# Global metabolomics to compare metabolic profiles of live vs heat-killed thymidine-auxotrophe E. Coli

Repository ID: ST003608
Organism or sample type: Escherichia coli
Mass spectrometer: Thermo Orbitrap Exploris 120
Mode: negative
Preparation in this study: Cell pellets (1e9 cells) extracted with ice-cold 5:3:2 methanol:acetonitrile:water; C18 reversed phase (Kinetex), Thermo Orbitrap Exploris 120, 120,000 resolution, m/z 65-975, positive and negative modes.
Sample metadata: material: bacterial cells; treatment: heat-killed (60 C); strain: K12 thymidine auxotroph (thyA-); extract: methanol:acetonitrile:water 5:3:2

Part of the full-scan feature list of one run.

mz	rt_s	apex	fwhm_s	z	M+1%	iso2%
571.111	167	1.8e5	2	-	-	-
435.164	167	1.7e5	3	-	-	-
366.284	167	1.3e5	3	-	-	-
379.082	167	1.0e5	2	-	-	-
566.248	167	8.6e4	5	-	-	-
668.316	167	8.4e4	1	-	-	-
545.238	168	2.9e5	3	-	-	-
482.334	168	2.3e5	6	-	-	-
547.422	168	1.7e5	12	-	-	-
611.329	168	1.7e5	7	-	-	-
538.396	168	1.5e5	15	-	-	-
72.993	168	1.4e5	13	-	-	-
529.297	168	1.4e5	4	-	-	-
525.357	168	1.2e5	1	-	-	-
460.258	168	1.1e5	3	-	-	-
266.151	168	1.1e5	6	-	-	-
229.067	168	1.0e5	9	-	-	-
410.294	168	9.0e4	2	-	-	-
597.350	168	8.7e4	2	-	-	-
423.145	168	1.8e5	2	-	-	-
633.433	168	1.7e5	11	-	-	-
108.902	168	1.3e5	5	-	-	-
683.550	168	1.3e5	7	-	-	-
669.298	168	1.2e5	6	-	-	-
815.494	168	1.1e5	2	-	-	-
509.384	168	4.3e5	7	-	-	-
732.438	168	2.7e5	5	-	-	-
703.599	168	2.2e5	2	-	-	-
311.981	168	2.1e5	2	-	-	-
171.832	168	1.9e5	9	-	-	-
721.603	168	1.8e5	2	-	-	-
592.336	168	1.5e5	3	-	-	-
91.816	168	1.5e5	3	-	-	-
755.546	168	1.1e5	4	-	-	-
97.328	168	1.1e5	2	-	-	-
278.055	168	2.4e5	6	-	-	-
365.289	168	2.0e5	4	-	-	-
136.863	168	1.4e5	3	-	-	-
141.017	168	1.0e5	2	-	-	-
418.344	168	9.9e4	2	-	-	-
571.513	169	2.3e5	2	1	53	-
81.501	169	6.4e5	2	-	-	-
167.837	169	4.5e5	27	-	-	-
791.461	169	3.5e5	3	1	39	31
134.897	169	2.3e5	2	-	-	-
177.913	169	2.2e5	37	-	-	-
457.275	169	1.3e5	6	-	-	-
134.866	169	1.2e5	4	-	-	-
382.263	169	1.1e5	1	-	-	-
513.303	169	1.1e5	6	-	-	-
82.972	169	1.0e5	2	-	-	-
397.235	169	8.3e4	3	-	-	-
389.292	169	4.5e5	4	-	-	-
81.612	169	2.5e5	2	-	-	-
425.071	169	1.2e5	2	-	-	-
597.447	169	1.2e5	3	-	-	-
547.235	169	1.1e5	3	-	-	-
765.345	169	2.2e5	2	-	-	-
89.024	169	1.7e5	15	-	-	-
480.119	169	1.1e5	6	-	-	-
694.547	169	9.0e4	3	-	-	-
68.996	169	8.4e4	5	-	-	-
629.368	170	2.4e5	9	-	-	-
396.296	170	1.1e5	3	-	-	-
99.926	170	1.1e5	3	-	-	-
313.165	170	1.1e5	1	-	-	-
661.358	170	1.0e5	2	-	-	-
156.866	170	9.0e4	3	-	-	-
759.519	170	6.3e5	3	1	50	-
714.428	170	1.3e5	5	-	-	-
160.938	170	8.1e4	2	-	-	-
718.315	170	2.2e5	5	-	-	-
705.580	170	2.0e5	6	-	-	-
148.994	170	1.2e5	1	-	-	-
378.294	170	8.1e4	6	-	-	-
66.010	171	2.8e5	2	-	-	-
535.402	171	1.6e5	6	-	-	-
568.364	171	1.4e5	3	-	-	-
518.263	171	1.4e5	2	-	-	-
721.572	171	1.1e5	2	-	-	-
94.981	171	9.5e4	3	-	-	-
689.496	171	1.7e5	10	-	-	-
180.033	171	1.3e5	2	-	-	-
280.047	171	1.1e5	7	-	-	-
337.018	171	2.0e5	5	-	-	-
127.341	171	1.9e5	8	-	-	-
158.912	171	1.4e5	14	-	-	-
157.863	171	1.1e5	5	-	-	-
769.671	171	1.0e5	2	-	-	-
500.252	171	9.0e4	2	-	-	-
535.414	171	8.3e4	2	-	-	-
91.317	171	3.5e5	4	-	-	-
509.342	171	2.6e5	3	-	-	-
447.244	171	2.1e5	3	-	-	-
677.584	171	2.0e5	4	-	-	-
677.519	171	1.6e5	3	-	-	-
719.565	171	1.2e5	4	-	-	-
546.240	171	1.0e5	8	-	-	-
899.624	171	9.8e4	2	-	-	-
603.352	172	2.3e5	4	-	-	-
365.288	172	2.0e5	2	-	-	-
725.284	172	1.1e5	3	-	-	-
136.863	172	1.0e5	2	-	-	-
703.511	172	1.6e5	11	-	-	-
767.663	172	1.5e5	6	-	-	-
815.494	172	1.4e5	4	-	-	-
703.591	172	1.3e5	2	-	-	-
77.141	172	1.2e5	7	-	-	-
820.563	172	1.9e5	8	-	-	-
669.299	172	1.6e5	4	-	-	-
798.593	172	1.6e5	5	-	-	-
559.308	172	1.2e5	2	-	-	-
547.235	172	1.2e5	2	-	-	-
469.284	172	9.3e4	3	-	-	-
91.567	172	8.3e4	5	-	-	-
389.325	172	1.9e5	2	-	-	-
91.816	172	1.4e5	4	-	-	-
501.248	172	1.3e5	9	-	-	-
484.331	172	1.2e5	5	-	-	-
365.238	172	1.2e5	5	-	-	-
757.557	172	1.1e5	14	-	-	-
72.943	172	1.0e5	8	-	-	-
658.445	173	2.4e5	5	-	-	-
309.174	173	1.6e5	3	-	-	-
792.574	173	1.2e5	6	-	-	-
156.945	173	1.1e5	6	-	-	-
277.058	173	1.1e5	2	-	-	-
469.293	173	1.0e5	4	-	-	-
593.259	173	9.9e4	4	-	-	-
169.389	173	9.3e4	16	-	-	-
174.042	173	9.2e4	2	-	-	-
668.316	173	7.5e4	2	-	-	-
770.674	173	1.8e5	5	-	-	-
604.355	173	1.6e5	2	-	-	-
216.854	173	1.4e5	4	-	-	-
175.080	173	1.2e5	2	-	-	-
439.284	173	9.8e4	2	-	-	-
112.986	173	6.4e5	5	-	-	-
120.032	173	5.4e5	88	-	-	-
697.271	173	3.2e5	6	-	-	-
168.989	173	1.1e5	4	-	-	-
173.829	173	1.1e5	4	-	-	-
169.834	174	4.0e5	3	-	-	-
575.248	174	2.3e5	2	-	-	-
796.586	174	2.2e5	7	-	-	-
116.934	174	1.4e5	8	-	-	-
413.231	174	1.4e5	8	-	-	-
298.156	174	1.3e5	9	-	-	-
547.422	174	1.2e5	3	-	-	-
365.299	174	1.0e5	4	-	-	-
447.244	174	2.0e5	2	-	-	-
91.816	174	1.3e5	4	-	-	-
727.496	174	1.3e5	8	-	-	-
821.566	174	1.2e5	8	-	-	-
369.268	174	6.7e5	3	-	-	-
507.203	174	9.7e4	4	-	-	-
128.035	174	9.6e4	3	-	-	-
99.926	174	1.4e5	8	-	-	-
721.572	174	1.2e5	2	-	-	-
348.093	174	1.1e5	5	-	-	-
218.941	174	1.1e5	2	-	-	-
83.025	174	1.0e5	1	-	-	-
518.263	174	8.9e4	2	-	-	-
306.201	174	8.5e4	3	-	-	-
151.874	174	6.9e4	2	-	-	-
365.232	175	1.1e5	7	-	-	-
208.935	175	1.1e5	5	-	-	-
513.302	175	1.3e5	3	-	-	-
611.329	175	8.5e4	1	-	-	-
119.947	175	1.2e5	3	-	-	-
281.129	175	1.2e5	2	-	-	-
379.083	175	1.2e5	4	-	-	-
734.435	175	1.2e5	1	-	-	-
160.911	175	1.1e5	6	-	-	-
445.265	175	7.8e4	1	-	-	-
487.277	175	6.3e4	2	-	-	-
597.529	175	4.6e5	1	1	28	-
134.897	175	2.3e5	4	-	-	-
303.210	175	2.1e5	2	-	-	-
435.164	175	2.1e5	9	-	-	-
707.578	175	1.8e5	4	-	-	-
576.367	175	1.7e5	4	-	-	-
529.297	175	1.3e5	12	-	-	-
715.423	175	1.3e5	5	-	-	-
659.449	175	1.2e5	6	-	-	-
174.042	175	1.1e5	3	-	-	-
278.054	176	2.9e5	3	-	-	-
70.946	176	2.0e5	4	-	-	-
447.244	176	1.6e5	3	-	-	-
778.421	176	1.5e5	1	-	-	-
764.653	176	1.2e5	10	-	-	-
338.237	176	1.1e5	9	-	-	-
277.057	176	1.0e5	3	-	-	-
770.570	176	9.3e4	1	-	-	-
422.149	176	1.7e5	4	-	-	-
331.284	176	1.4e5	6	-	-	-
145.027	176	1.1e5	10	-	-	-
704.590	176	9.7e4	2	-	-	-
275.060	176	9.2e4	3	-	-	-
693.580	176	7.9e4	2	-	-	-
